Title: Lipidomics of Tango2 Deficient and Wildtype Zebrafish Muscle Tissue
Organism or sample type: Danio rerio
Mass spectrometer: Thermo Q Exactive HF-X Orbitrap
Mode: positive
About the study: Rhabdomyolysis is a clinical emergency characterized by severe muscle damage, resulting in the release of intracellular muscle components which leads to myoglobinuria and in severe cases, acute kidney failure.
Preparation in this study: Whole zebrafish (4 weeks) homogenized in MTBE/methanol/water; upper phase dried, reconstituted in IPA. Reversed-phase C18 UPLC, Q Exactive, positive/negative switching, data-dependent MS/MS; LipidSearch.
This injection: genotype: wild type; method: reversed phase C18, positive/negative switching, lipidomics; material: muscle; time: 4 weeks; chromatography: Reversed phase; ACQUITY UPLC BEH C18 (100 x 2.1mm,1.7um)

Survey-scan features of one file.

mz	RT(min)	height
282.2793	15.05	3.9e6
918.8142	15.07	1.3e7
1708.5381	15.07	1.1e7
1646.4503	15.07	1.1e7
1734.5520	15.07	9.5e6
679.5658	15.07	9.2e6
903.7414	15.07	8.5e6
1682.5236	15.07	7.5e6
947.7465	15.07	6.6e6
983.8057	15.07	5.3e6
572.4762	15.07	5.1e6
827.7511	15.07	4.2e6
1752.5230	15.07	4.2e6
1656.5080	15.07	3.7e6
841.7259	15.09	3.1e7
812.7623	15.09	2.1e7
535.4727	15.09	1.5e7
975.8021	15.09	1.2e7
1028.8641	15.09	1.1e7
857.7001	15.09	7.2e6
671.5615	15.09	5.1e6
702.6228	15.09	4.4e6
672.5640	15.09	3.7e6
657.5820	15.11	3.7e7
964.8343	15.11	3.6e7
909.7318	15.11	2.8e7
595.4725	15.11	2.4e7
944.8239	15.11	2.3e7
883.7166	15.11	2.0e7
949.7852	15.11	1.7e7
892.8182	15.11	1.5e7
717.6174	15.11	1.3e7
961.8231	15.11	1.1e7
761.5890	15.11	6.9e6
815.7105	15.11	6.3e6
784.5840	15.11	6.1e6
780.5543	15.11	5.3e6
645.5460	15.11	5.1e6
660.6001	15.11	5.0e6
333.2792	15.11	4.3e6
560.4762	15.11	4.2e6
1058.2958	15.11	4.0e6
980.2789	15.11	4.0e6
965.7580	15.11	3.7e6
327.2895	15.11	3.7e6
646.6338	15.11	3.5e6
756.5548	15.11	3.5e6
963.8256	15.11	3.4e6
1352.3728	15.11	3.4e6
919.7175	15.11	3.2e6
935.8071	15.14	4.1e7
561.4884	15.14	3.9e7
1004.8637	15.14	2.7e7
369.3520	15.14	2.5e7
653.5506	15.14	2.5e7
957.7866	15.14	1.8e7
970.8408	15.14	1.0e7
946.7885	15.14	6.4e6
668.6177	15.14	6.2e6
1696.5313	15.14	5.9e6
1739.5148	15.14	5.6e6
821.7437	15.14	5.1e6
945.7844	15.14	5.1e6
943.7728	15.14	5.0e6
664.4581	15.14	4.9e6
637.5193	15.14	4.8e6
1203.3363	15.14	4.8e6
1500.4128	15.14	4.5e6
973.7628	15.14	4.4e6
984.8072	15.14	4.0e6
1278.3546	15.14	3.9e6
669.5822	15.14	3.2e6
811.6408	15.14	2.7e6
619.5665	15.16	3.9e7
966.8468	15.16	3.4e7
919.7724	15.16	3.1e7
932.7768	15.16	1.9e7
645.5810	15.16	1.2e7
641.5498	15.16	1.1e7
935.7474	15.16	1.0e7
990.8478	15.16	1.0e7
982.8487	15.16	4.5e6
786.6014	15.16	4.1e6
1132.3142	15.16	3.7e6
807.5739	15.16	3.6e6
1016.8678	15.16	3.4e6
1427.3916	15.16	3.4e6
671.5975	15.16	2.8e6
1748.5635	15.18	9.4e6
1774.5804	15.18	5.4e6
963.9074	15.18	4.2e6
385.3297	15.18	2.5e6
1587.4834	15.20	5.1e7
1586.4844	15.20	3.0e7
923.7467	15.20	2.9e7
958.8409	15.20	1.8e7
1766.5470	15.20	8.1e6
643.5657	15.20	7.2e6
1761.5860	15.22	2.9e7
932.8280	15.22	2.0e7
